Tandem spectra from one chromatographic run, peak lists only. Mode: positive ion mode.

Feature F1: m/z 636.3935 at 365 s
strong (>30%): 556.431 556.468
medium (5-30%): 224.133 227.203 283.176 287.198 519.384 520.273 540.411 557.469

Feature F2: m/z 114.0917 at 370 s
strong (>30%): 114.092
medium (5-30%): 98.969

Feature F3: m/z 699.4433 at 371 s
strong (>30%): 699.445
medium (5-30%): 133.091 227.197 230.150 373.229 390.130 600.465 601.466 605.424 606.433

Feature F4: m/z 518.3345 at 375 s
strong (>30%): 421.356 422.356 438.386 439.376 498.820
medium (5-30%): 213.115 337.263 435.239 441.299 481.253

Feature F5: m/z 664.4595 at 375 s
strong (>30%): 133.084 161.100 227.117 277.180 365.138 384.840 393.176 458.332 545.409 645.423

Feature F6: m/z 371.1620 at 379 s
strong (>30%): 123.116 177.097 268.268 277.236 319.295 353.271 355.254 360.206 369.120 371.167

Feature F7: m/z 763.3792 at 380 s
strong (>30%): 365.136 366.135 366.169 370.759 399.317 406.086 416.252 419.189 421.236 707.286

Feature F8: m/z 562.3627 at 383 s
strong (>30%): 133.087 177.116 465.378 482.405
medium (5-30%): 139.069 232.129 291.230 330.743 352.756 483.408

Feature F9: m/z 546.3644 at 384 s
strong (>30%): 89.061 89.076 121.065 133.086 247.197 279.166 351.308 397.773 465.385 468.403

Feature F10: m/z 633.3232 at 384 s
strong (>30%): 633.325
medium (5-30%): 243.114 253.840 283.109 374.778 442.314 513.376 542.066 554.435 629.068

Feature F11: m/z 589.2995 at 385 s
strong (>30%): 589.302
medium (5-30%): 133.089 177.112 190.121 191.186 287.201 417.259 469.351 531.153 587.378

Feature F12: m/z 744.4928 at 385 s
strong (>30%): 133.086 291.228 744.491
medium (5-30%): 87.044 173.093 217.119 248.208 331.229 672.910 735.982

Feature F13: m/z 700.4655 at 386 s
strong (>30%): 700.465
medium (5-30%): 131.069 177.112 247.204 265.163 619.439 681.404 691.950 692.450 694.943

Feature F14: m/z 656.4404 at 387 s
strong (>30%): 133.087 155.098 381.698 561.397 575.412 576.413 581.886 647.936 648.423 656.440

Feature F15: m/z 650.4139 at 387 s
strong (>30%): 177.112 570.455 571.457
medium (5-30%): 89.062 165.088 167.112 179.129 311.194 437.015 553.430

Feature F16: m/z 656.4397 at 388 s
strong (>30%): 89.067 133.087 157.124 227.199 247.208 352.742 561.402 575.408 647.921 656.438

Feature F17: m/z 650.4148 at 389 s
strong (>30%): 133.086 184.073 570.456 571.459 571.516
medium (5-30%): 243.067 243.145 337.131 478.274 553.435

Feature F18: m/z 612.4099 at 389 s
strong (>30%): 133.090 177.108 227.199 273.220 291.239 531.391 532.394 603.903 604.400 612.412

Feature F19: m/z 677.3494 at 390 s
strong (>30%): 677.354
medium (5-30%): 99.116 133.082 177.119 234.153 264.775 371.299 557.404 569.347 675.458

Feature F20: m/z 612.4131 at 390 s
strong (>30%): 133.086 148.079 221.132 227.202 531.382
medium (5-30%): 229.134 308.734 477.270 578.386 597.415

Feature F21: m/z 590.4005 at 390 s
strong (>30%): 124.994 133.087 146.102 177.112 247.203 296.198 341.195 415.263 425.305 582.882

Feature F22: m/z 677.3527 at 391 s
strong (>30%): 677.354
medium (5-30%): 117.097 121.111 355.250 394.817 473.359 491.331 597.462 639.456 657.432

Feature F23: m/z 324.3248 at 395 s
strong (>30%): 324.326
medium (5-30%): 85.099 115.069 167.142 183.990 251.180 263.047 282.273 314.151 319.817

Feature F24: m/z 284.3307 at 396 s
strong (>30%): 284.332
medium (5-30%): 85.105 149.911 157.120 177.168 191.184 247.244 251.180 265.252 266.255

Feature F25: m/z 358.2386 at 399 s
strong (>30%): 105.034 105.073 163.073 229.161 282.146 305.244 331.212 340.248 341.209 353.970

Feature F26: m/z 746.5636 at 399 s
strong (>30%): 80.056 133.085 730.524 742.972 746.560
medium (5-30%): 127.148 221.149 222.144 311.292 385.175

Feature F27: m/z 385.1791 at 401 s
strong (>30%): 385.176
medium (5-30%): 95.084 99.080 117.086 133.088 228.989 249.227 255.067 310.312 365.720

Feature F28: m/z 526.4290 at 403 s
strong (>30%): 199.126 526.425
medium (5-30%): 87.046 146.095 179.145 265.179 412.784 507.398 509.406 510.413

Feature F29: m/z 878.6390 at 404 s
strong (>30%): 878.635
medium (5-30%): 133.089 146.095 227.230 321.105 359.176 389.737 433.195 687.447 736.441

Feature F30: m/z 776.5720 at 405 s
strong (>30%): 776.572
medium (5-30%): 131.074 133.083 173.096 213.219 422.358 457.212 685.348 759.557 772.417

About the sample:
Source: Homo sapiens
Mass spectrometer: maXis
Run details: method: C18 positive ESI, maXis Q-TOF; treatment: common beauty products applied; clinical group: healthy; material: skin swab, Foot; time: week 5.5
Project: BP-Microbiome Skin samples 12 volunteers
